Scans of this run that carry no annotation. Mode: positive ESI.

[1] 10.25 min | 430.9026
mass: [226.950, 429.279, 90.976, 158.967, 428.303, 362.937, 365.128, 355.136, 297.128, 231.061, 252.000, 227.958, 427.318, 229.143, 216.923, 217.113, 158.936, 209.076, 216.905, 294.974, 315.185, 373.270]
RelativeIntensity: [100, 52, 32, 23, 13, 11, 8, 7, 7, 6, 6, 6, 6, 6, 6, 6, 5, 5, 5, 5, 5, 5]

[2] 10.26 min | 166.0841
mass: [124.086, 108.043, 124.065, 125.090, 149.072, 148.076, 150.070, 81.043, 162.208, 151.011, 83.060]
RelativeIntensity: [100, 5, 4, 4, 4, 3, 3, 2, 2, 2, 2]

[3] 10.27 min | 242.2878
mass: [90.978, 143.077, 213.978, 184.085, 185.105, 87.977, 174.938, 175.116, 133.077, 195.975, 225.118, 175.951, 107.967, 204.094, 199.097, 200.069]
RelativeIntensity: [100, 72, 70, 52, 52, 50, 42, 42, 38, 38, 38, 37, 33, 32, 27, 27]

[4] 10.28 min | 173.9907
mass: [173.991, 107.966, 148.088, 159.089, 133.067, 101.072, 122.082]
RelativeIntensity: [100, 62, 57, 57, 55, 45, 42]

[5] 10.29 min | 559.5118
mass: [559.518, 218.917, 245.035, 458.283, 515.313, 211.043, 123.045, 252.981, 373.010, 144.116, 528.288, 175.035, 294.319, 337.103, 420.901, 242.282, 517.819, 150.132, 152.151, 87.042, 515.266, 212.044]
RelativeIntensity: [100, 12, 9, 8, 7, 7, 7, 6, 6, 6, 6, 5, 5, 5, 5, 5, 5, 5, 5, 5, 5, 4]

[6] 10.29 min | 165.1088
mass: [124.087, 165.110, 125.080, 148.088, 83.060, 107.061, 123.095, 84.043, 109.105, 96.052, 136.061, 85.041, 95.061, 137.071]
RelativeIntensity: [100, 59, 14, 13, 10, 10, 8, 7, 5, 4, 4, 4, 4, 3]

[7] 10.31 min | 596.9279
mass: [504.932, 368.950, 386.965, 226.952, 235.963, 436.934, 311.185, 332.946, 408.947, 362.919, 263.950, 595.371, 337.107, 550.935, 260.957, 331.938, 195.971, 283.071, 200.125, 310.308, 184.886, 505.933]
RelativeIntensity: [100, 46, 22, 19, 17, 16, 14, 14, 13, 13, 12, 12, 11, 11, 11, 11, 10, 10, 10, 10, 10, 10]

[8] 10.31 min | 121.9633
mass: [121.965, 103.006, 83.061, 82.067]
RelativeIntensity: [100, 4, 4, 3]

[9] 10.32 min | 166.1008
mass: [166.098, 124.087, 125.081, 148.088, 107.061, 83.063, 84.045, 85.041, 139.087, 151.113, 150.083, 79.053, 109.000, 108.064, 123.033, 149.093, 118.063, 149.074, 108.083, 138.105, 126.069, 123.076]
RelativeIntensity: [100, 91, 16, 6, 6, 4, 4, 3, 3, 2, 2, 2, 2, 2, 2, 2, 1, 1, 1, 1, 1, 1]

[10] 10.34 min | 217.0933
mass: [80.948, 199.095, 90.973, 159.092, 174.110, 177.111, 134.086, 94.064, 87.977, 147.963, 182.043, 177.143, 160.082, 148.007, 200.127, 173.987, 147.096]
RelativeIntensity: [100, 39, 28, 27, 26, 26, 25, 23, 21, 20, 20, 19, 18, 17, 17, 16, 15]

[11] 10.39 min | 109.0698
mass: [98.950]
RelativeIntensity: [100]

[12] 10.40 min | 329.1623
mass: [329.158, 148.008, 137.056, 149.058, 263.958, 283.153, 191.014, 90.982, 181.079, 191.064, 262.119, 327.172, 126.052, 291.235, 287.118, 87.044, 108.990, 158.963, 156.062, 272.157, 280.992, 282.215]
RelativeIntensity: [100, 15, 14, 14, 10, 9, 9, 9, 8, 7, 7, 7, 6, 6, 6, 6, 6, 6, 6, 6, 6, 6]

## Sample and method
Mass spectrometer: impact
Study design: Fecal metabolomics of healthy rural infants sampled repeatedly over a series of study visits in a legume supplementation study. The design supports comparing metabolite profiles across study days within the same infants.
Run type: blank
Method: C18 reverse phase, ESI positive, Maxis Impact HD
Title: Malawi Legume Study
